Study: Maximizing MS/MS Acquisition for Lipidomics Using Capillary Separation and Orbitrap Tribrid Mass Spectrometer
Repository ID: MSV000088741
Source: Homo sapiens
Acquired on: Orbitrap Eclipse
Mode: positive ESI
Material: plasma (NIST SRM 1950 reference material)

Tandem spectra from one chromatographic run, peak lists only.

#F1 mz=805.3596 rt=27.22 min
184.0730 100;
622.4913 23;
185.0765 18;
146.9815 17;
86.0963 12;
496.2690 6;
552.3342 6;
608.3951 5;
621.4897 5;
186.0774 5

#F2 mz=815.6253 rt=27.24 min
184.0734 100;
185.0766 32;
186.0777 22;
86.0962 5

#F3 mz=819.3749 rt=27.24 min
184.0732 100;
185.0765 13;
86.0960 9;
146.9816 9;
760.5366 6;
636.5483 5

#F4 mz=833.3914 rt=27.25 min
184.0726 100;
314.3044 54;
650.5189 43;
146.9811 24;
86.0962 17;
185.0759 13;
774.3210 8;
774.5118 8;
87.0992 4

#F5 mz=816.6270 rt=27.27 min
184.0732 100;
185.0765 42;
186.0777 42;
187.0808 10;
86.0962 6

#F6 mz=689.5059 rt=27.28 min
184.0732 100;
577.3823 74;
633.4447 71;
521.3198 65;
689.5094 50;
465.2580 8

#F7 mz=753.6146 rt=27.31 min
184.0732 100;
185.0765 25;
186.0777 10;
572.5412 5;
86.0961 5;
570.5504 5

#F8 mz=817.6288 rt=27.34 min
184.0731 100;
186.0776 65;
185.0764 48;
187.0807 18;
86.0963 7;
188.0819 5

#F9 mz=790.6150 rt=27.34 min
184.0731 100;
186.0776 35;
185.0765 34;
187.0803 8;
86.0962 7

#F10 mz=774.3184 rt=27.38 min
184.0728 100;
316.3113 50;
315.3082 50;
185.0760 25;
314.3051 13;
186.0772 10

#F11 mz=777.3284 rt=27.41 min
184.0732 100;
185.0765 27;
186.0776 19;
386.2769 17;
385.2733 13;
316.3112 7;
317.3139 6;
392.2922 5;
393.2954 5;
86.0964 5

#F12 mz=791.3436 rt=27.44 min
315.3080 100;
184.0726 71;
314.3047 55;
775.3183 16;
86.0960 5;
146.9811 5

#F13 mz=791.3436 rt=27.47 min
184.0731 100;
316.3122 29;
315.3091 28;
185.0758 11;
86.0962 8;
314.3069 7;
146.9811 7;
652.5466 7;
734.5153 4

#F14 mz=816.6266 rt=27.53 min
184.0731 100;
185.0764 41;
186.0775 37;
146.9814 19;
757.5177 15;
86.0961 14;
633.5244 12;
187.0805 8

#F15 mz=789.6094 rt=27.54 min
184.0731 100;
185.0764 33;
186.0775 25;
86.0962 5

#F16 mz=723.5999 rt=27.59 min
184.0732 100;
185.0765 39;
186.0776 32;
187.0807 4

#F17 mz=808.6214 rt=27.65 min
184.0732 100;
146.9816 14;
625.5168 13;
86.0963 8;
749.5082 4;
603.5347 4

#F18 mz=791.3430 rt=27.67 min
184.0728 100;
315.3077 28;
314.3044 14;
146.9816 7;
86.0963 6;
733.5073 6

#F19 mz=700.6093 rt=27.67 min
184.0730 100;
606.5581 11

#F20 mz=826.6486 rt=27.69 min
184.0731 100;
186.0779 13;
185.0766 13;
86.0962 4

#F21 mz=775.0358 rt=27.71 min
315.3083 100;
184.0732 65;
314.3051 52;
185.0766 13;
186.0780 5;
86.0965 4

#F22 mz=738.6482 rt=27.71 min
184.0731 100;
185.0764 23;
186.0781 8;
86.0961 6;
146.9816 6;
599.5052 6

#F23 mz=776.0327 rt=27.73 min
184.0730 100;
315.3088 53;
316.3120 52;
185.0764 26;
186.0776 14;
385.2735 13;
510.9149 11;
314.3053 11;
356.7790 7;
426.8244 7

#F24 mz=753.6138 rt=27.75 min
184.0732 100;
185.0764 26;
186.0777 11;
570.5494 6;
86.0962 5

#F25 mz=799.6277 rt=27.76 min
184.0734 100;
185.0766 32;
186.0777 22;
86.0962 5

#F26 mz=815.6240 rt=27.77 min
184.0731 100;
185.0765 28;
186.0777 21;
86.0962 5

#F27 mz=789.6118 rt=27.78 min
184.0731 100;
185.0764 31;
186.0775 21;
86.0962 5

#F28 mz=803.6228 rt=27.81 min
184.0730 100;
185.0763 29;
186.0776 20;
86.0962 4

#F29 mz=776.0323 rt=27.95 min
184.0729 100;
315.3083 40;
316.3114 35;
510.9151 27;
384.7751 20;
185.0762 15;
426.8220 14;
605.9913 14;
468.8690 13;
542.9048 13

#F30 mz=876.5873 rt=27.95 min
184.0731 100;
162.9553 22;
86.0962 20;
185.0768 18;
817.5127 8;
186.0779 8;
124.9999 5;
146.9816 5;
688.3912 4

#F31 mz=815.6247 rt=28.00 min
184.0732 100;
185.0764 31;
186.0777 21;
86.0962 5

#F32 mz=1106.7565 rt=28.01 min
262.2566 100;
602.5970 22;
280.2672 11;
250.2544 9;
584.5805 6;
264.2664 5

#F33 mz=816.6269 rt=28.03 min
184.0731 100;
185.0764 34;
186.0775 33;
86.0961 9;
187.0810 7;
757.5182 7;
146.9817 6

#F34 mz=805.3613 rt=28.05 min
622.4891 100;
314.3055 59;
146.9815 58;
184.0731 53;
86.0963 22;
746.4831 18;
185.0771 12;
621.4830 9;
600.5115 8;
388.2894 7

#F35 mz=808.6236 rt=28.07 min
184.0731 100;
625.5150 12;
146.9815 11;
86.0963 7

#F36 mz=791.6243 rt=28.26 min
184.0732 100;
185.0765 33;
186.0776 23;
314.3051 7;
86.0964 5

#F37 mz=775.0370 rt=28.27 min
315.3089 100;
184.0731 77;
314.3057 56;
509.9206 18;
425.8257 14;
383.7794 14;
467.8731 13;
185.0763 12;
513.8437 12;
577.9337 11

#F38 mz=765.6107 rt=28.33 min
184.0731 100;
185.0764 35;
186.0776 26;
86.0962 4

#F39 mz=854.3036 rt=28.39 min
314.3050 100;
494.9847 26;
184.0727 12

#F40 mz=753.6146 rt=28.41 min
184.0734 100;
185.0765 14;
613.5555 11

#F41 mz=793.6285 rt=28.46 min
184.0731 100;
186.0776 35;
185.0764 31;
187.0805 10;
86.0962 6

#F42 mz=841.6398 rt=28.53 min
184.0731 100;
185.0765 24;
186.0777 12;
86.0962 5

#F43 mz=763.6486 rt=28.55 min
184.0732 100;
185.0765 21;
186.0777 10

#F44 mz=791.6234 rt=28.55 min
184.0733 100;
185.0765 31;
186.0776 22;
86.0962 4

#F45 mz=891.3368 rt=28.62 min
315.3082 100;
314.3050 66;
875.3134 11;
184.0728 6

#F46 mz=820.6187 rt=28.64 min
184.0730 100;
761.5477 12;
86.0962 10;
146.9815 10;
637.5544 6;
615.5718 5;
820.6201 4

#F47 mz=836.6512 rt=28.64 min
184.0732 100;
146.9816 23;
653.5467 19;
86.0964 10;
631.5638 7;
777.5380 6

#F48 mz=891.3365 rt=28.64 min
315.3082 100;
316.3110 85;
314.3048 35;
876.3156 14;
184.0730 7;
283.9982 5;
559.6207 4;
119.0269 4

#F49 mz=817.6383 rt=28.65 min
184.0733 100;
185.0765 28;
186.0776 18;
86.0962 4

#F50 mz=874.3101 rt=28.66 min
315.3082 100;
316.3112 88;
314.3050 30;
184.0727 4

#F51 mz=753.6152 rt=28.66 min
184.0731 100;
185.0765 26;
186.0776 11;
570.5488 4

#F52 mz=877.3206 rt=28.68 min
316.3113 100;
317.3139 63;
315.3083 51;
184.0726 13;
314.3055 10;
316.2712 6

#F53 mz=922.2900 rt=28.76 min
355.0695 100;
359.0281 50;
285.0095 35;
299.0609 31;
341.0174 16;
429.0892 16;
281.0508 12;
371.0992 11;
223.0632 9;
149.0444 8

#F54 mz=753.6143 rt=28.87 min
184.0731 100;
185.0764 26;
186.0777 10

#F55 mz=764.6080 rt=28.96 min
184.0731 100;
185.0766 25;
236.2372 19;
186.0775 17;
102.1275 5

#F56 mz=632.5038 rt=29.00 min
283.2054 100;
284.2092 84;
339.2669 32;
340.2725 27;
279.1024 23;
448.2944 17;
335.1641 15;
227.1430 14;
336.1676 13;
282.1977 12

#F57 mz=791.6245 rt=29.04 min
184.0731 100;
185.0764 29;
186.0777 20;
314.3059 14;
86.0961 4

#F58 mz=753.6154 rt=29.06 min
184.0729 100;
363.2891 23;
185.0761 14;
392.2923 6

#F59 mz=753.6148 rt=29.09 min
184.0731 100;
185.0764 26;
364.2923 22;
363.2886 20;
186.0776 11;
392.2918 6;
393.2949 5;
570.5454 5

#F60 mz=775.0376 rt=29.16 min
184.0728 100;
315.3082 95;
314.3052 53;
185.0760 13;
509.9198 11;
146.9813 7;
383.7781 7;
86.0963 7;
513.8400 7;
467.8735 6
